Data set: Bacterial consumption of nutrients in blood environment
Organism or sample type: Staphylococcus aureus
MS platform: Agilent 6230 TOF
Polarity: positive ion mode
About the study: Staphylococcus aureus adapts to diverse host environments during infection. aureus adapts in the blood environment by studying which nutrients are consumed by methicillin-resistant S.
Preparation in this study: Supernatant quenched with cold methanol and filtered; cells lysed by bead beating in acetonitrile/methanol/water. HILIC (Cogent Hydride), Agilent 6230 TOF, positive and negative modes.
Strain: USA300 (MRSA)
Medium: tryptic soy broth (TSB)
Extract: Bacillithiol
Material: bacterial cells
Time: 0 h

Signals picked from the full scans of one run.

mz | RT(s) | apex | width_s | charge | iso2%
369.258 | 143 | 1.1e4 | 19 | - | -
235.145 | 143 | 9.4e3 | 5 | - | -
593.267 | 143 | 7.6e3 | 6 | - | -
217.194 | 143 | 7.5e3 | 12 | - | -
350.157 | 143 | 7.3e3 | 12 | - | -
165.144 | 143 | 7.2e3 | 48 | - | -
387.159 | 143 | 7.1e3 | 4 | - | -
90.089 | 144 | 1.1e4 | 29 | - | -
286.276 | 144 | 8.9e3 | 28 | - | -
361.225 | 144 | 8.5e3 | 8 | - | -
300.111 | 144 | 8.3e3 | 4 | - | -
821.440 | 144 | 7.3e3 | 6 | - | -
712.513 | 145 | 2.5e4 | 72 | - | -
230.049 | 145 | 1.7e4 | 8 | - | -
553.373 | 145 | 1.2e4 | 8 | - | -
137.064 | 146 | 1.3e4 | 9 | - | -
507.225 | 146 | 1.1e4 | 252 | - | -
144.116 | 146 | 1.0e4 | 15 | - | -
157.128 | 146 | 8.8e3 | 13 | - | -
593.575 | 146 | 7.3e3 | 59 | - | -
302.043 | 147 | 1.1e4 | 24 | - | -
224.108 | 147 | 8.3e3 | 19 | - | -
356.329 | 148 | 2.6e4 | 6 | - | -
327.115 | 148 | 1.7e4 | 8 | - | -
302.124 | 148 | 1.5e4 | 9 | - | -
290.184 | 148 | 9.5e3 | 9 | - | -
250.174 | 148 | 9.4e3 | 7 | - | -
259.192 | 148 | 9.4e3 | 8 | - | -
229.145 | 148 | 7.5e3 | 9 | - | -
167.083 | 149 | 2.3e4 | 8 | - | -
258.112 | 149 | 2.1e4 | 9 | - | -
145.099 | 149 | 2.0e4 | 8 | - | -
575.423 | 149 | 1.2e4 | 11 | - | -
393.217 | 149 | 7.5e3 | 24 | - | -
212.108 | 150 | 2.3e4 | 8 | - | -
713.093 | 150 | 1.3e4 | 277 | - | -
286.273 | 150 | 8.4e3 | 14 | - | -
1129.496 | 150 | 8.3e3 | 334 | - | -
497.274 | 150 | 8.2e3 | 13 | - | -
149.118 | 151 | 2.0e4 | 152 | - | -
212.147 | 151 | 1.3e4 | 8 | - | -
423.072 | 152 | 9.3e3 | 4 | - | -
527.434 | 152 | 9.0e3 | 92 | - | -
295.153 | 153 | 8.5e3 | 8 | - | -
217.194 | 153 | 7.8e3 | 34 | - | -
346.064 | 154 | 2.2e4 | 50 | - | -
144.120 | 154 | 9.1e3 | 4 | - | -
733.484 | 154 | 7.9e3 | 30 | - | -
452.381 | 154 | 7.5e3 | 7 | - | -
597.302 | 155 | 1.0e4 | 12 | - | -
479.303 | 155 | 8.5e3 | 56 | - | -
486.274 | 155 | 7.3e3 | 15 | - | -
363.311 | 155 | 7.1e3 | 7 | - | -
408.339 | 156 | 1.2e4 | 21 | - | -
270.114 | 156 | 9.7e3 | 22 | - | -
283.178 | 156 | 9.4e3 | 5 | - | -
241.105 | 156 | 9.2e3 | 11 | - | -
301.205 | 156 | 8.2e3 | 4 | - | -
377.200 | 156 | 7.4e3 | 15 | - | -
306.086 | 157 | 1.1e4 | 9 | - | -
463.325 | 157 | 9.2e3 | 12 | - | -
349.168 | 158 | 3.3e4 | 6 | - | -
256.268 | 158 | 2.4e4 | 183 | - | -
450.297 | 158 | 9.8e3 | 44 | - | -
229.198 | 158 | 7.5e3 | 14 | - | -
226.182 | 159 | 1.7e4 | 159 | - | -
157.125 | 159 | 9.9e3 | 6 | - | -
140.076 | 159 | 9.1e3 | 26 | - | -
140.107 | 159 | 7.1e3 | 7 | - | -
571.278 | 159 | 7.0e3 | 5 | - | -
295.204 | 160 | 1.1e4 | 11 | - | -
200.108 | 160 | 7.3e3 | 4 | - | -
502.372 | 160 | 7.2e3 | 11 | - | -
419.304 | 160 | 7.0e3 | 29 | - | -
341.267 | 161 | 1.1e4 | 36 | - | -
267.113 | 161 | 1.1e4 | 8 | - | -
426.213 | 161 | 1.1e4 | 47 | - | -
579.361 | 161 | 7.1e3 | 13 | - | -
137.065 | 162 | 1.1e4 | 10 | - | -
399.194 | 162 | 1.0e4 | 13 | - | -
260.170 | 162 | 8.2e3 | 18 | - | -
181.117 | 162 | 7.7e3 | 29 | - | -
377.207 | 162 | 7.6e3 | 9 | - | -
356.326 | 163 | 2.4e4 | 10 | - | -
151.105 | 163 | 1.2e4 | 60 | - | -
157.135 | 163 | 1.0e4 | 95 | - | -
144.118 | 163 | 1.0e4 | 19 | - | -
882.350 | 163 | 9.0e3 | 25 | - | -
286.264 | 163 | 8.9e3 | 7 | - | -
197.151 | 163 | 8.9e3 | 20 | - | -
521.342 | 163 | 7.5e3 | 11 | - | -
327.115 | 164 | 1.4e4 | 9 | - | -
325.324 | 164 | 9.6e3 | 171 | - | -
590.447 | 164 | 8.9e3 | 142 | - | -
229.143 | 164 | 8.1e3 | 14 | - | -
497.273 | 164 | 7.8e3 | 8 | - | -
166.103 | 164 | 7.0e3 | 26 | - | -
289.156 | 165 | 3.4e4 | 10 | - | -
272.257 | 165 | 1.4e4 | 58 | - | -
739.455 | 165 | 8.6e3 | 48 | - | -
